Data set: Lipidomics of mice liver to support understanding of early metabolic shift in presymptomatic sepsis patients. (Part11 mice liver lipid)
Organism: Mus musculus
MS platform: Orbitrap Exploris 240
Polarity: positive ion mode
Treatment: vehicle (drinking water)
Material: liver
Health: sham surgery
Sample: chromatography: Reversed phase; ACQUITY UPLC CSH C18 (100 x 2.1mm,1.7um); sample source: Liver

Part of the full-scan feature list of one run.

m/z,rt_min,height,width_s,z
908.493,5.94,2.0e5,9,-
790.212,5.95,1.4e6,6,1
840.507,5.95,4.7e5,10,1
783.110,5.95,3.9e5,5,1
818.239,5.95,2.4e5,7,1
876.504,5.95,2.0e5,6,1
593.157,5.96,4.6e5,6,1
592.494,5.98,2.8e5,11,-
620.525,5.99,4.0e5,10,1
597.449,6.00,3.1e5,5,-
242.121,6.00,2.1e5,74,-
648.556,6.00,1.9e5,5,1
750.883,6.00,1.8e5,6,-
371.240,6.01,4.4e5,13,-
238.099,6.01,2.6e5,76,-
598.453,6.01,2.1e5,3,-
344.228,6.01,1.7e5,3,-
557.456,6.03,3.7e5,9,-
350.254,6.04,2.4e5,4,-
856.585,6.05,9.0e5,7,1
794.510,6.05,8.8e5,9,1
796.549,6.05,7.3e5,8,1
818.511,6.05,4.8e5,5,-
864.622,6.05,3.3e5,3,1
236.168,6.05,2.9e5,3,-
201.640,6.05,2.1e5,5,-
810.503,6.06,9.0e5,7,-
595.136,6.06,7.2e5,6,-
962.531,6.06,6.8e5,5,-
913.524,6.06,3.8e5,5,-
704.519,6.06,2.2e5,3,-
685.187,6.07,1.1e6,5,-
890.522,6.07,8.3e5,7,1
596.137,6.07,5.3e5,4,-
731.245,6.07,5.2e5,4,-
897.542,6.07,2.6e5,5,-
201.645,6.07,2.5e5,5,-
686.186,6.08,9.1e5,7,-
687.185,6.09,8.0e5,5,1
819.520,6.09,3.3e5,4,-
285.010,6.11,5.7e5,7,-
891.277,6.12,1.3e6,6,-
212.816,6.12,5.7e5,6,-
308.026,6.12,5.4e5,7,-
299.062,6.13,1.2e6,5,-
851.114,6.13,8.6e5,6,-
371.101,6.13,8.0e5,7,-
445.120,6.13,7.2e5,7,-
876.265,6.13,6.6e5,5,-
212.566,6.13,6.0e5,7,-
857.202,6.13,5.9e5,7,1
227.449,6.13,5.6e5,7,-
225.043,6.13,5.6e5,6,-
213.065,6.13,4.7e5,6,-
212.810,6.13,3.6e5,5,-
203.086,6.14,2.2e6,8,-
851.166,6.14,2.1e6,5,-
851.145,6.14,2.1e6,7,1
764.544,6.14,1.0e6,5,1
268.978,6.14,8.3e5,6,-
429.088,6.14,5.5e5,3,-
212.560,6.14,5.4e5,4,-
820.576,6.14,5.0e5,10,-
835.231,6.14,4.9e5,3,-
877.262,6.15,2.0e6,6,-
864.266,6.15,1.6e6,5,1
355.070,6.15,1.6e6,5,-
359.028,6.15,1.0e6,5,-
227.452,6.15,5.6e5,5,-
575.504,6.17,4.4e5,4,-
912.198,6.17,4.1e5,3,-
718.538,6.19,3.1e5,7,-
350.892,6.20,2.7e5,6,-
564.251,6.22,3.7e5,6,-
777.233,6.22,3.6e5,25,-
282.905,6.22,3.3e5,29,-
654.246,6.22,3.2e5,6,-
557.455,6.22,1.7e5,7,-
519.139,6.23,3.8e5,5,-
376.295,6.24,2.2e5,5,-
520.140,6.24,2.2e5,3,-
758.278,6.25,3.8e5,7,-
609.189,6.25,2.8e5,4,1
579.107,6.25,2.5e5,4,-
582.473,6.26,8.3e5,6,1
728.231,6.26,3.6e5,5,1
716.231,6.26,2.1e5,6,-
744.261,6.28,1.9e6,6,1
751.582,6.28,6.5e5,5,1
760.564,6.28,3.6e5,5,-
563.073,6.28,2.2e5,7,-
790.563,6.28,2.1e5,7,-
432.281,6.28,1.9e5,4,-
528.411,6.28,1.8e5,25,-
723.143,6.29,1.9e6,6,1
890.576,6.29,9.0e5,7,1
707.168,6.29,8.3e5,6,1
867.523,6.29,7.8e5,7,1
966.528,6.29,5.3e5,7,1
840.624,6.29,5.0e5,5,-
776.232,6.29,4.3e5,22,-
934.511,6.30,6.5e5,8,-
727.534,6.30,4.4e5,5,-
940.527,6.30,3.1e5,6,1
869.534,6.30,3.0e5,5,-
940.230,6.30,2.5e5,7,-
918.482,6.30,2.3e5,8,-
856.491,6.30,2.3e5,9,-
540.448,6.30,2.2e5,7,-
1002.499,6.30,2.0e5,9,-
227.448,6.30,1.9e5,5,-
760.273,6.30,1.9e5,5,-
726.529,6.31,5.8e5,6,-
793.560,6.31,5.3e5,4,-
864.230,6.31,5.1e5,7,-
902.518,6.31,3.4e5,7,1
924.496,6.31,2.6e5,7,-
778.230,6.31,2.3e5,20,-
452.394,6.31,2.3e5,10,-
475.741,6.31,2.3e5,9,2
202.083,6.31,2.3e5,5,-
844.532,6.31,2.1e5,5,-
750.507,6.32,1.9e6,6,1
837.198,6.32,1.3e6,7,1
866.523,6.32,1.2e6,7,-
872.539,6.32,1.1e6,7,1
801.544,6.32,6.1e5,5,2
805.051,6.32,5.5e5,5,-
740.547,6.32,3.8e5,6,-
889.526,6.32,3.4e5,7,-
819.171,6.32,3.3e5,6,-
841.625,6.32,3.3e5,5,-
681.471,6.32,2.6e5,5,-
762.562,6.32,2.3e5,5,-
850.542,6.32,2.3e5,8,1
470.369,6.32,2.1e5,10,-
915.198,6.32,2.1e5,6,-
754.562,6.33,2.0e6,6,1
938.532,6.33,6.3e5,7,1
410.762,6.33,5.3e5,7,2
912.196,6.33,4.3e5,9,-
835.537,6.33,3.7e5,5,2
935.513,6.33,3.0e5,7,-
864.515,6.33,2.1e5,9,-
258.098,6.33,1.8e5,27,-
245.100,6.33,1.8e5,3,-
613.521,6.33,1.7e5,7,-
836.199,6.34,1.5e6,7,-
913.200,6.34,4.6e5,7,-
862.509,6.34,3.9e5,7,-
820.174,6.34,3.3e5,5,1
865.229,6.35,4.0e5,7,1
790.531,6.35,3.6e5,7,-
840.196,6.35,2.9e5,5,-
762.820,6.35,2.0e5,3,-
968.261,6.36,2.1e5,5,-
736.491,6.37,2.2e5,5,-
762.391,6.37,1.7e5,3,-
856.583,6.38,2.1e5,7,1
450.431,6.43,5.0e5,5,1
654.246,6.43,2.7e5,9,1
350.892,6.43,2.2e5,19,-
519.139,6.44,1.7e5,9,1
560.902,6.45,1.8e5,7,2
626.216,6.46,2.0e6,10,1
760.200,6.46,3.9e5,6,1
892.260,6.46,2.2e5,7,1
445.120,6.46,1.8e5,10,-
786.504,6.49,6.0e5,7,1
792.575,6.49,2.4e5,8,-
688.183,6.52,4.9e5,8,-
612.163,6.52,2.9e5,7,-
736.240,6.52,2.3e5,5,-
760.491,6.52,1.7e5,8,-
758.276,6.53,1.4e6,6,1
716.230,6.53,7.4e5,6,1
671.175,6.53,3.0e5,7,-
769.140,6.53,2.1e5,4,-
220.935,6.53,1.8e5,12,-
651.145,6.54,8.0e5,6,1
554.176,6.54,1.8e5,14,-
685.187,6.55,1.9e6,6,-
728.230,6.55,1.2e6,5,1
687.185,6.55,1.1e6,7,-
376.395,6.55,2.4e5,4,-
684.204,6.55,2.4e5,7,-
686.187,6.56,1.4e6,7,-
563.074,6.56,6.3e5,7,1
360.362,6.56,5.5e5,115,-
579.106,6.56,4.6e5,8,1
689.184,6.56,2.6e5,6,-
759.591,6.57,1.7e6,5,1
798.527,6.57,9.4e5,5,-
814.537,6.57,4.3e5,8,-
599.502,6.57,3.1e5,7,-
238.099,6.57,2.8e5,28,-
800.540,6.57,2.7e5,6,-
475.003,6.57,2.1e5,6,-
570.547,6.58,1.1e6,6,1
742.561,6.58,8.0e5,6,1
371.241,6.58,4.9e5,9,-
840.507,6.58,4.6e5,6,1
300.145,6.58,4.4e5,31,-
722.513,6.58,4.1e5,4,-
228.105,6.58,2.1e5,8,-
397.754,6.59,7.4e5,6,2
882.599,6.59,6.1e5,5,1
912.198,6.59,5.0e5,7,-
816.586,6.59,3.8e5,8,-
866.575,6.59,3.3e5,5,-
716.515,6.59,3.0e5,8,-
777.333,6.59,2.7e5,10,-
912.514,6.59,2.0e5,4,-
772.547,6.60,8.5e5,8,1
799.531,6.60,4.0e5,5,-
815.542,6.60,2.2e5,8,-
606.473,6.60,1.9e5,5,-
788.522,6.61,9.0e5,7,1
824.540,6.61,5.2e5,6,-
730.537,6.61,3.9e5,8,-
767.578,6.61,2.9e5,3,-
746.605,6.61,2.2e5,3,-
573.451,6.61,1.9e5,5,-
752.522,6.62,1.5e6,7,1
762.507,6.62,7.3e5,7,-
391.754,6.62,3.7e5,5,2
214.918,6.62,3.5e5,6,-
842.592,6.62,3.4e5,6,-
401.738,6.62,3.3e5,4,-
819.574,6.62,3.0e5,6,-
371.358,6.62,2.7e5,7,-
502.293,6.62,2.6e5,6,-
232.928,6.62,1.9e5,10,-
835.576,6.63,6.8e5,3,-
781.555,6.63,6.5e5,10,-
820.584,6.63,5.0e5,5,-
915.196,6.63,2.2e5,6,-
768.553,6.64,2.0e6,8,1
371.265,6.64,1.2e6,5,2
858.599,6.64,7.7e5,6,-
798.565,6.64,5.4e5,5,-
792.546,6.64,4.5e5,8,-
766.575,6.66,5.7e5,5,-
787.511,6.67,2.8e5,4,-
370.355,6.68,1.6e6,10,-
896.538,6.70,1.8e6,3,-
715.510,6.70,1.6e6,12,-
892.534,6.71,8.8e5,3,-
227.452,6.73,1.2e6,7,-
1262.820,6.74,1.7e6,10,2
780.553,6.75,1.9e6,16,-
227.448,6.76,1.7e6,7,-
201.768,6.76,1.0e6,6,-
748.548,6.78,1.5e6,8,-
1230.330,6.79,1.9e6,7,2
772.576,6.80,1.7e6,12,-
388.394,6.80,1.0e6,28,-
827.048,6.81,1.7e6,8,-
847.534,6.82,1.2e6,3,-
859.538,6.83,1.7e6,5,2
886.512,6.84,8.8e5,3,-
1270.318,6.84,8.3e5,3,-
745.557,6.84,6.3e5,5,-
959.513,6.84,5.5e5,5,-
896.539,6.85,1.8e6,6,1
990.525,6.85,8.1e5,5,-
864.623,6.85,7.1e5,6,-
913.528,6.85,5.5e5,12,-
962.530,6.87,1.0e6,5,1
776.578,6.88,7.8e5,10,1
865.625,6.88,3.0e5,5,-
452.395,6.91,2.2e5,13,-
839.052,6.92,4.8e5,10,-
760.629,6.92,3.4e5,10,-
514.395,6.92,1.7e5,11,-
914.530,6.93,3.5e5,11,-
274.274,6.93,2.9e5,3,-
986.216,6.93,2.4e5,3,-
224.128,6.94,1.1e6,24,-
389.397,6.94,3.1e5,18,-
424.363,6.94,1.9e5,7,-
843.573,6.95,4.7e5,6,1
777.233,6.95,2.7e5,17,-
737.641,6.95,2.5e5,9,-
572.437,6.95,2.2e5,12,-
1016.542,6.96,4.9e5,9,1
989.551,6.96,4.6e5,7,-
851.559,6.96,4.3e5,7,2
891.640,6.96,3.5e5,8,-
906.508,6.96,3.4e5,12,-
920.557,6.96,3.2e5,5,-
208.400,6.96,2.7e5,8,-
927.521,6.96,2.0e5,6,-
916.537,6.97,1.2e6,9,1
922.556,6.97,9.7e5,7,1
842.059,6.97,4.9e5,9,-
984.526,6.97,4.5e5,10,-
795.573,6.97,3.8e5,7,-
831.068,6.97,2.9e5,8,-
953.535,6.97,2.7e5,4,-
526.431,6.97,2.6e5,20,-
855.517,6.97,2.5e5,7,-
791.585,6.97,2.3e5,5,-
500.749,6.97,2.1e5,12,-
470.369,6.97,1.8e5,12,-
435.769,6.98,7.2e5,8,1
1294.356,6.98,5.0e5,3,-
912.524,6.98,4.9e5,8,-
939.544,6.98,4.3e5,7,-
729.589,6.98,3.0e5,7,-
1281.344,6.98,2.9e5,7,-
208.143,6.98,2.8e5,9,-
860.531,6.98,2.4e5,7,-
394.316,6.98,2.1e5,6,-
774.564,6.99,3.0e5,10,-
844.075,6.99,2.9e5,5,-
790.538,6.99,2.8e5,9,-
905.671,6.99,2.7e5,9,-
885.552,6.99,2.5e5,7,2
855.624,6.99,2.4e5,5,-
513.322,6.99,2.3e5,3,-
901.560,6.99,2.1e5,7,-
628.195,6.99,1.9e5,13,-
864.525,6.99,1.8e5,7,2
764.522,7.00,1.6e6,7,1
988.548,7.00,5.8e5,9,-
855.068,7.00,5.7e5,6,-
874.491,7.00,5.6e5,8,1
890.638,7.00,5.1e5,9,-
208.149,7.00,4.4e5,8,-
804.551,7.00,3.8e5,9,-
952.534,7.00,3.5e5,5,-
853.538,7.00,3.1e5,7,2
896.474,7.00,3.0e5,10,-
238.099,7.00,2.8e5,17,-
985.531,7.00,2.5e5,9,-
933.521,7.00,2.0e5,5,-
396.333,7.00,1.8e5,7,-
283.175,7.00,1.7e5,15,-
858.526,7.01,1.3e6,9,-
975.506,7.01,2.5e5,5,-
361.366,7.01,2.1e5,12,-
686.217,7.01,2.0e5,9,-
792.592,7.03,9.9e5,7,1
752.522,7.03,5.3e5,8,1
878.284,7.03,1.7e5,9,-
858.600,7.04,6.2e5,8,1
300.145,7.04,4.7e5,21,-
806.355,7.04,2.7e5,4,-
528.411,7.04,2.0e5,9,-
714.507,7.05,1.0e6,7,1
350.254,7.05,2.3e5,11,-
512.416,7.06,2.1e5,11,-
776.233,7.07,2.6e5,17,-
288.922,7.07,2.2e5,9,-
350.892,7.10,2.1e5,10,-
282.905,7.11,2.7e5,18,-
609.326,7.12,1.9e5,4,1
214.918,7.14,2.4e5,17,-
785.285,7.14,2.0e5,5,-
771.272,7.14,1.8e5,5,-
800.322,7.15,6.9e5,5,-
667.176,7.15,6.5e5,5,1
816.505,7.15,2.5e5,6,-
801.324,7.16,6.7e5,4,1
786.309,7.16,5.0e5,5,1
791.248,7.16,2.9e5,4,-
492.478,7.16,2.5e5,3,-
632.400,7.16,2.2e5,4,-
245.100,7.16,2.0e5,4,-
754.536,7.17,2.1e6,5,1
371.240,7.17,5.6e5,5,-
762.202,7.17,4.6e5,4,-
770.511,7.17,4.5e5,3,-
510.488,7.17,3.2e5,3,-
236.168,7.17,2.8e5,4,-
484.384,7.17,1.9e5,16,-
760.199,7.18,8.1e5,5,-
814.536,7.18,6.3e5,3,-
993.499,7.18,4.2e5,3,-
925.513,7.19,1.6e6,4,-
794.060,7.22,2.1e6,6,2
802.041,7.24,2.0e6,10,-
866.526,7.25,1.2e6,5,-
227.452,7.27,1.6e6,8,-
1183.798,7.28,1.6e6,10,-
227.448,7.28,1.5e6,8,-
410.762,7.29,1.7e6,6,-
740.522,7.31,2.2e6,10,-
783.994,7.31,1.2e6,5,-
866.523,7.33,1.2e6,6,-
794.060,7.35,1.3e6,3,-
224.128,7.35,9.6e5,10,-
870.458,7.37,5.9e5,3,-
728.522,7.38,6.2e5,6,-
817.559,7.40,9.1e5,3,2
872.540,7.40,8.4e5,4,-
807.070,7.40,6.6e5,6,-
586.438,7.41,4.1e5,5,-
898.551,7.43,5.1e5,5,-
